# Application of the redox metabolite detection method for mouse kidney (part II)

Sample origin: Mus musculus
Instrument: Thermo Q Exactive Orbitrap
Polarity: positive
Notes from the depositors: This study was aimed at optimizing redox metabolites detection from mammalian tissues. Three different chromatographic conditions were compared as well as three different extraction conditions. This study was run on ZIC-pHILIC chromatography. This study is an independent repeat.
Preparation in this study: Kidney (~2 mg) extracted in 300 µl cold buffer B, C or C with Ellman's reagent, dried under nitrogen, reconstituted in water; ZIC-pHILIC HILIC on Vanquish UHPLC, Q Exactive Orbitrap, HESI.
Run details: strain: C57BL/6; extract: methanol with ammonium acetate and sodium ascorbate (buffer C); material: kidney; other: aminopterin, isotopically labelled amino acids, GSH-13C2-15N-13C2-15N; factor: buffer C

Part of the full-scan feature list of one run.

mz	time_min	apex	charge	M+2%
144.102	8.50	4.7e6	-	-
138.055	8.50	3.7e6	-	-
104.071	8.50	3.2e6	-	-
143.081	8.50	3.1e6	1	-
175.108	8.50	2.8e6	-	-
182.081	8.50	2.0e6	-	-
185.590	8.50	2.0e6	2	-
165.087	8.50	1.7e6	-	-
130.050	8.50	1.7e6	-	-
121.069	8.50	1.6e6	-	-
136.062	8.50	1.4e6	-	-
194.117	8.50	1.3e6	-	-
171.113	8.50	1.3e6	-	-
200.103	8.52	4.7e6	1	-
248.113	8.52	3.8e6	1	-
174.087	8.52	2.4e6	1	-
176.128	8.52	1.7e6	1	-
241.129	8.55	3.3e7	1	1
214.032	8.60	1.8e6	1	-
299.135	8.60	1.5e6	1	-
263.074	8.60	1.3e6	1	-
370.172	8.60	1.3e6	1	-
205.118	8.62	6.8e6	1	-
286.139	8.62	6.1e6	1	1
232.043	8.62	2.3e6	1	-
187.108	8.62	2.0e6	1	-
203.052	8.64	9.3e6	1	-
383.116	8.64	2.7e6	1	-
191.103	8.67	7.9e6	1	-
229.118	8.67	2.0e6	-	-
351.158	8.69	5.1e6	1	5
441.163	8.72	5.7e7	1	3
120.065	8.72	1.7e7	-	-
118.086	8.72	5.7e6	-	-
102.055	8.72	1.5e6	-	-
156.077	8.74	8.5e7	1	-
165.088	8.74	4.6e6	-	-
110.071	8.74	2.5e6	1	-
198.097	8.79	2.9e6	-	-
132.066	8.82	7.2e6	-	-
132.071	8.82	4.2e6	-	-
296.066	8.82	2.0e6	-	-
666.132	8.82	1.9e6	-	-
280.092	8.84	1.5e7	-	-
537.195	8.84	1.5e6	-	-
132.077	8.86	6.3e8	1	-
258.123	8.86	8.0e6	-	-
263.146	8.86	3.8e6	-	-
336.087	8.86	3.8e6	-	-
306.154	8.86	3.1e6	-	-
446.159	8.86	2.9e6	1	-
283.109	8.86	1.3e6	-	-
133.074	8.89	6.5e6	1	-
284.106	8.89	5.6e6	-	-
362.083	8.89	4.6e6	1	-
768.122	8.89	4.3e6	1	-
487.198	8.89	3.4e6	1	-
114.066	8.89	3.1e6	-	-
278.032	8.89	2.0e6	-	-
361.165	8.89	1.9e6	-	-
71.073	8.89	1.4e6	-	-
125.000	8.91	6.4e6	-	-
132.073	8.91	5.6e6	-	-
132.072	8.91	4.4e6	-	-
262.102	8.94	4.8e6	2	-
822.559	8.94	1.7e6	-	-
259.097	8.94	1.4e6	-	-
132.085	8.94	1.3e6	-	-
258.144	8.94	1.3e6	-	-
515.213	8.96	4.1e7	1	4
389.179	8.96	3.2e7	1	3
90.055	8.96	2.4e7	1	-
126.022	8.99	9.8e7	-	-
258.132	8.99	4.6e6	-	-
247.128	8.99	2.9e6	-	-
132.083	8.99	1.5e6	-	-
136.061	9.01	2.5e6	-	-
86.096	9.01	1.7e6	-	-
71.073	9.01	1.6e6	-	-
261.604	9.01	1.5e6	-	-
258.110	9.03	3.2e9	1	1
230.095	9.03	3.0e7	1	6
442.128	9.03	4.5e6	-	-
98.984	9.03	2.6e6	-	-
441.131	9.03	1.5e6	-	-
605.173	9.06	9.3e6	1	-
184.073	9.06	4.9e6	-	-
104.107	9.08	1.0e7	1	-
259.107	9.08	9.2e6	-	-
125.000	9.08	7.5e6	-	-
257.997	9.08	4.3e6	-	-
215.069	9.08	1.3e6	-	-
258.124	9.11	1.8e7	-	-
348.070	9.13	2.5e8	1	2
136.061	9.13	4.3e6	-	-
598.099	9.13	4.0e6	1	-
695.134	9.13	3.9e6	1	-
108.011	9.13	1.4e6	-	-
110.027	9.15	5.8e6	-	-
723.114	9.15	2.4e6	-	-
126.025	9.15	1.8e6	-	-
126.028	9.15	1.5e6	-	-
147.076	9.18	1.5e8	-	-
251.036	9.18	3.1e7	1	9
177.039	9.18	1.3e7	1	-
501.066	9.18	4.9e6	-	-
129.066	9.18	4.0e6	-	-
376.051	9.18	3.4e6	-	-
141.018	9.18	3.0e6	-	-
626.080	9.18	2.5e6	-	-
127.021	9.18	1.6e6	-	-
126.022	9.20	2.4e8	1	4
143.048	9.20	4.3e6	-	-
170.058	9.20	2.6e6	-	-
194.066	9.20	2.0e6	-	-
108.011	9.20	1.4e6	-	-
146.092	9.23	3.6e6	-	-
229.118	9.23	2.2e6	-	-
345.078	9.23	1.6e6	-	-
84.044	9.25	4.9e6	-	-
148.004	9.25	2.2e6	-	-
73.789	9.25	1.8e6	-	-
520.084	9.25	1.6e6	1	-
582.591	9.25	1.5e6	-	-
147.076	9.27	2.5e8	1	1
110.027	9.27	8.8e6	-	-
123.055	9.27	6.0e6	1	-
73.789	9.27	2.8e6	-	-
148.073	9.27	2.3e6	-	-
914.145	9.27	1.3e6	1	-
130.050	9.30	1.2e8	1	-
332.561	9.30	5.2e7	2	-
789.131	9.30	2.6e6	1	-
664.116	9.32	8.6e7	1	6
146.092	9.32	5.2e6	1	-
73.790	9.32	3.0e6	-	-
542.068	9.32	2.8e6	-	-
133.061	9.32	2.1e6	-	-
147.070	9.32	1.4e6	-	-
251.069	9.35	8.0e6	1	4
123.055	9.37	6.8e6	-	-
190.118	9.40	5.2e6	1	-
337.079	9.40	3.1e6	1	-
174.040	9.40	2.4e6	-	-
189.123	9.40	2.3e6	1	21
261.144	9.40	2.2e6	1	-
136.062	9.40	1.8e6	-	-
233.113	9.42	5.2e6	1	-
90.055	9.49	4.5e6	-	-
360.141	9.49	3.4e6	1	-
269.113	9.49	1.9e6	1	-
76.039	9.52	1.8e6	-	-
308.091	9.54	1.3e8	1	4
219.097	9.54	4.0e6	1	-
263.123	9.54	2.2e6	1	-
615.175	9.54	1.4e6	1	-
330.073	9.57	1.1e7	1	4
298.176	9.57	2.0e6	1	-
74.096	9.59	7.1e6	-	-
84.044	9.59	5.0e6	-	-
102.055	9.59	3.9e6	-	-
346.047	9.59	2.2e6	1	9
148.053	9.59	1.6e6	-	-
703.575	9.59	1.5e6	1	-
104.071	9.62	4.7e6	1	-
156.077	9.62	4.4e6	1	-
323.145	9.62	3.6e6	1	-
428.079	9.62	2.7e6	1	10
175.071	9.62	1.7e6	-	-
106.050	9.64	2.4e6	-	-
227.114	9.67	1.4e7	1	-
84.044	9.67	7.2e6	1	-
74.096	9.67	6.9e6	-	-
212.095	9.67	6.8e6	1	5
332.145	9.67	4.8e6	1	-
148.060	9.69	3.8e8	1	1
102.055	9.69	5.7e6	1	-
118.061	9.71	8.6e7	1	1
76.039	9.71	9.5e6	-	-
371.057	9.71	5.7e6	1	12
238.045	9.71	3.8e6	1	-
309.129	9.71	3.6e6	1	-
149.057	9.71	1.4e6	-	-
431.119	9.74	5.2e6	1	-
425.044	9.74	3.1e6	1	-
453.101	9.74	1.4e6	-	-
76.039	9.76	8.5e6	1	-
216.063	9.79	6.2e7	1	1
399.144	9.79	3.0e7	1	3
184.064	9.79	4.6e6	-	-
102.055	9.79	4.0e6	-	-
198.052	9.79	3.3e6	1	-
125.000	9.79	1.8e6	-	-
399.129	9.81	1.3e7	1	8
301.127	9.81	7.7e6	1	-
184.061	9.81	2.5e6	-	-
298.096	9.81	1.4e6	-	-
184.138	9.81	1.3e6	-	-
185.071	9.84	2.6e6	-	-
184.073	9.86	8.1e8	1	1
